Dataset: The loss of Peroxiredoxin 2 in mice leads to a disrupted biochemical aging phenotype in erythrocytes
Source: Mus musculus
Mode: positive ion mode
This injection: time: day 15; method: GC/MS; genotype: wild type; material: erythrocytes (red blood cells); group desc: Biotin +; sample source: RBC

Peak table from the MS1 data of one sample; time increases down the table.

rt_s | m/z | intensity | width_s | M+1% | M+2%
277 | 149.1 | 1.1e5 | 3 | 15 | -
278 | 71.1 | 6.2e4 | 4 | - | -
279 | 163.1 | 1.0e5 | 1 | - | -
279 | 190.1 | 6.7e4 | 2 | - | -
279 | 71.4 | 8.0e4 | 4 | - | -
279 | 206.1 | 7.1e4 | 2 | - | -
279 | 187.3 | 6.7e4 | 1 | - | -
281 | 192.1 | 2.3e5 | 2 | - | -
281 | 87.0 | 1.3e5 | 1 | - | -
281 | 117.3 | 6.8e4 | 1 | - | -
282 | 101.1 | 2.7e5 | 1 | - | -
282 | 187.4 | 1.7e5 | 2 | - | -
282 | 103.1 | 1.2e5 | 1 | - | -
282 | 84.2 | 7.8e4 | 1 | - | -
282 | 114.4 | 6.1e4 | 3 | - | -
282 | 61.0 | 1.1e5 | 1 | - | -
283 | 206.0 | 7.3e4 | 1 | - | -
283 | 267.1 | 1.1e5 | 1 | - | -
283 | 149.1 | 2.1e5 | 3 | - | -
283 | 281.2 | 1.5e5 | 3 | - | -
283 | 80.7 | 1.2e5 | 1 | - | -
283 | 132.2 | 1.0e5 | 3 | - | -
284 | 99.1 | 3.0e5 | 1 | - | -
284 | 126.3 | 2.9e5 | 1 | - | -
284 | 131.1 | 2.9e5 | 2 | - | -
284 | 270.2 | 2.7e5 | 1 | 21 | -
284 | 112.6 | 2.2e5 | 1 | - | -
284 | 196.9 | 1.9e5 | 2 | - | -
284 | 81.2 | 1.8e5 | 1 | - | -
284 | 104.1 | 1.5e5 | 1 | - | -
284 | 209.1 | 1.5e5 | 2 | - | -
284 | 107.1 | 1.5e5 | 1 | - | -
284 | 67.8 | 1.4e5 | 1 | - | -
284 | 51.0 | 1.4e5 | 1 | - | -
284 | 135.1 | 1.3e5 | 1 | - | -
284 | 97.1 | 1.3e5 | 1 | - | -
284 | 60.1 | 1.3e5 | 1 | - | -
284 | 53.0 | 1.3e5 | 1 | - | -
284 | 269.4 | 1.2e5 | 1 | - | -
284 | 61.1 | 1.2e5 | 2 | - | -
284 | 125.3 | 1.2e5 | 2 | - | -
284 | 50.3 | 1.2e5 | 2 | - | -
284 | 96.1 | 1.1e5 | 1 | - | -
284 | 68.4 | 1.0e5 | 2 | - | -
284 | 62.1 | 9.6e4 | 1 | - | -
284 | 91.1 | 8.9e4 | 2 | - | -
284 | 241.1 | 8.6e4 | 1 | - | -
284 | 180.0 | 8.4e4 | 1 | - | -
284 | 98.1 | 8.3e4 | 2 | - | -
284 | 64.1 | 8.0e4 | 2 | - | -
284 | 90.1 | 7.4e4 | 1 | - | -
284 | 254.3 | 7.2e4 | 2 | - | -
284 | 192.6 | 7.2e4 | 1 | - | -
284 | 106.2 | 6.7e4 | 2 | - | -
284 | 82.0 | 6.5e4 | 2 | - | -
284 | 187.1 | 6.2e4 | 3 | - | -
284 | 195.3 | 1.5e5 | 1 | - | -
284 | 194.2 | 9.3e4 | 2 | - | -
284 | 169.2 | 7.8e4 | 2 | - | -
284 | 111.1 | 7.1e4 | 1 | - | -
284 | 168.1 | 6.9e4 | 2 | - | -
284 | 89.2 | 7.8e4 | 2 | - | -
285 | 101.1 | 7.4e4 | 3 | - | -
285 | 114.2 | 3.0e5 | 1 | - | -
285 | 146.2 | 2.3e5 | 2 | - | -
285 | 192.2 | 2.3e5 | 2 | - | -
285 | 94.3 | 2.2e5 | 1 | 15 | -
285 | 218.2 | 2.1e5 | 1 | 21 | -
285 | 133.0 | 1.9e5 | 1 | - | -
285 | 101.8 | 1.8e5 | 1 | - | -
285 | 66.1 | 1.8e5 | 1 | - | -
285 | 87.7 | 9.5e4 | 1 | - | -
285 | 189.1 | 8.4e4 | 2 | - | -
285 | 145.0 | 7.9e4 | 3 | - | -
285 | 134.2 | 6.7e4 | 1 | - | -
285 | 93.8 | 1.2e5 | 2 | - | -
285 | 355.1 | 6.4e4 | 1 | - | -
286 | 206.5 | 9.4e4 | 2 | - | -
286 | 102.2 | 9.8e4 | 1 | - | -
286 | 96.1 | 2.6e5 | 2 | - | -
286 | 68.1 | 2.2e5 | 1 | - | -
287 | 169.6 | 7.3e4 | 2 | - | -
288 | 99.8 | 7.0e4 | 2 | - | -
289 | 193.1 | 8.4e4 | 4 | - | -
290 | 133.2 | 1.1e5 | 1 | - | -
290 | 190.5 | 7.9e4 | 2 | - | -
291 | 133.1 | 8.1e4 | 1 | - | -
291 | 91.0 | 2.3e5 | 1 | 14 | -
291 | 76.1 | 1.9e5 | 2 | - | -
291 | 57.1 | 1.8e5 | 1 | - | -
291 | 66.0 | 1.4e5 | 2 | - | -
291 | 80.2 | 9.7e4 | 2 | - | -
291 | 97.2 | 8.5e4 | 1 | - | -
291 | 90.0 | 8.3e4 | 1 | - | -
291 | 355.2 | 7.2e4 | 3 | - | -
291 | 53.3 | 7.1e4 | 2 | - | -
291 | 78.9 | 6.9e4 | 1 | - | -
291 | 101.2 | 6.0e4 | 2 | - | -
291 | 54.1 | 2.9e5 | 1 | - | -
291 | 89.1 | 2.7e5 | 1 | - | -
